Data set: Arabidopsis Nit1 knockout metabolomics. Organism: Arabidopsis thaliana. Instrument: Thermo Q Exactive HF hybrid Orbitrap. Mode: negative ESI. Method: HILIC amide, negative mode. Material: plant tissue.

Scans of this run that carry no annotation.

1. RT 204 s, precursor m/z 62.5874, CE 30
61.9869: 10000
62.9839: 284
62.9910: 84

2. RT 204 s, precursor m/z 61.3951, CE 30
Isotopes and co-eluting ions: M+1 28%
61.3932: 6060
61.3973: 4932
61.4205: 1320
61.5778: 2957
61.5903: 2043
61.8528: 10000

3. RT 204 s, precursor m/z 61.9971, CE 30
61.9870: 10000

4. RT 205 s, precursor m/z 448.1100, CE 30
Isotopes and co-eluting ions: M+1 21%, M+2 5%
61.9870: 10000

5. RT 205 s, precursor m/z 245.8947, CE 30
61.9870: 10000
199.9012: 4285
245.8947: 4756

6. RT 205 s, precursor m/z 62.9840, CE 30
62.9841: 10000
62.9910: 3213

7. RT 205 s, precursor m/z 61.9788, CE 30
61.9870: 10000

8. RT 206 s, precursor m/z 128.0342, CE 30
56.7655: 107
75.8952: 132
82.0285: 142
128.0342: 10000

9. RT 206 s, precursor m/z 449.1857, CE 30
61.9870: 10000
62.9841: 203

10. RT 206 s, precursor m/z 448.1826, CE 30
61.9870: 10000

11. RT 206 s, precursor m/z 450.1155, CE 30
61.9870: 10000
63.9913: 1554

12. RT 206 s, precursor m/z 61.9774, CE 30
61.9870: 10000

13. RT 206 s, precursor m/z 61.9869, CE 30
61.9870: 10000

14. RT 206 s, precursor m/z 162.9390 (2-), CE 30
61.9870: 10000
116.9197: 1082

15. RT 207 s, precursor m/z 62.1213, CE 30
61.9870: 10000

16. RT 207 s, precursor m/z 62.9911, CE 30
62.9841: 10000
62.9909: 3018

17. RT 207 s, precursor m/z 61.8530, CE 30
61.9870: 10000

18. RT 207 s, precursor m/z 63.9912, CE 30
63.9913: 10000

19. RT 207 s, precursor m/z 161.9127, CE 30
61.9870: 362
115.9196: 10000
161.9128: 3516

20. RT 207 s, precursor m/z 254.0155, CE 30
61.9870: 10000
161.9126: 487

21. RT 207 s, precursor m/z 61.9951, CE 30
61.9870: 10000

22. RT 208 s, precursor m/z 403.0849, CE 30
61.9870: 10000

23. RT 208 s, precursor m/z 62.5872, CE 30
61.9869: 10000
62.9839: 302
62.9910: 91

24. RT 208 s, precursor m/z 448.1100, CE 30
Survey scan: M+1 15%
61.9870: 10000

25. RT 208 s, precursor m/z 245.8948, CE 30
61.9870: 10000
153.9082: 235
199.9012: 3889
245.8948: 3877

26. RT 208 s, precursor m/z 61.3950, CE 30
61.3939: 4976
61.8537: 10000

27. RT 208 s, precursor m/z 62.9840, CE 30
62.9841: 10000
62.9910: 3152

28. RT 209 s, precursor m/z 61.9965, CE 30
61.9870: 10000

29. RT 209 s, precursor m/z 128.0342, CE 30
82.0284: 140
107.0677: 109
109.4307: 100
128.0343: 10000

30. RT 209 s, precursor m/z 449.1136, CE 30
61.9870: 10000

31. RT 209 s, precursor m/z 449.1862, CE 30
61.9870: 10000

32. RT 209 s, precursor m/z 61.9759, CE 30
61.9870: 10000

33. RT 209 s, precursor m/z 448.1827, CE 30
61.9870: 10000

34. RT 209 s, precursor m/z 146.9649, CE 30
61.9870: 10000

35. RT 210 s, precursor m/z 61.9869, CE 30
61.9870: 10000

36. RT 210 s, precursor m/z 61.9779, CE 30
61.9870: 10000

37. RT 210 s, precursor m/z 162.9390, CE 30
61.9870: 10000
116.9197: 1201

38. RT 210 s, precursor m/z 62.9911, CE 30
62.9841: 10000
62.9910: 3125

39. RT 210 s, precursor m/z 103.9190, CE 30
95.0918: 56
103.9190: 10000

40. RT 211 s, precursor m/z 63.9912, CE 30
63.9912: 10000

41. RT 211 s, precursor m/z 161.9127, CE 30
61.9870: 381
115.9195: 10000
161.9127: 2678

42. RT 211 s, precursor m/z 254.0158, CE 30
61.9870: 10000
161.9127: 366

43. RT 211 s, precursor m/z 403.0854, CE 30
61.9870: 10000
99.0077: 356

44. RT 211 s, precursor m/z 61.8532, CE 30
61.9870: 10000

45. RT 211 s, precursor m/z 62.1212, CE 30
61.9870: 10000

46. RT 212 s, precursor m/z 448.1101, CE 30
61.9870: 10000

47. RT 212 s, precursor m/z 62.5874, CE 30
61.9869: 10000
62.9839: 365
62.9910: 110

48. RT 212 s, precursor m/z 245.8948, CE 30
61.9870: 10000
199.9012: 3792
245.8948: 3386

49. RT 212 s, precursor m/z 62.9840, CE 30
62.9841: 10000
62.9910: 3125

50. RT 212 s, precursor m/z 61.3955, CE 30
61.3929: 3582
61.3970: 4016
61.4189: 914
61.5778: 1520
61.8528: 10000

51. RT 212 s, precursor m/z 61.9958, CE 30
61.9870: 10000

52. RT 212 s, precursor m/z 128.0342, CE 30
63.3362: 113
91.0131: 125
128.0342: 10000

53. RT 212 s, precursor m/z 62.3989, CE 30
61.9870: 10000

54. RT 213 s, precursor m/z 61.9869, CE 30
61.9870: 10000

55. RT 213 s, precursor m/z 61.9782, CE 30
61.9870: 10000

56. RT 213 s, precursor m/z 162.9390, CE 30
61.9870: 10000
116.9197: 1125

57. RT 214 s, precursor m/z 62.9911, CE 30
62.9841: 10000
62.9909: 3093

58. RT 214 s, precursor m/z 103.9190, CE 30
103.8985: 54
103.9190: 10000

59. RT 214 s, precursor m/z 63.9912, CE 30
63.9913: 10000

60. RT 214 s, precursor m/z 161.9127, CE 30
61.9870: 316
115.9195: 10000
161.9127: 3245
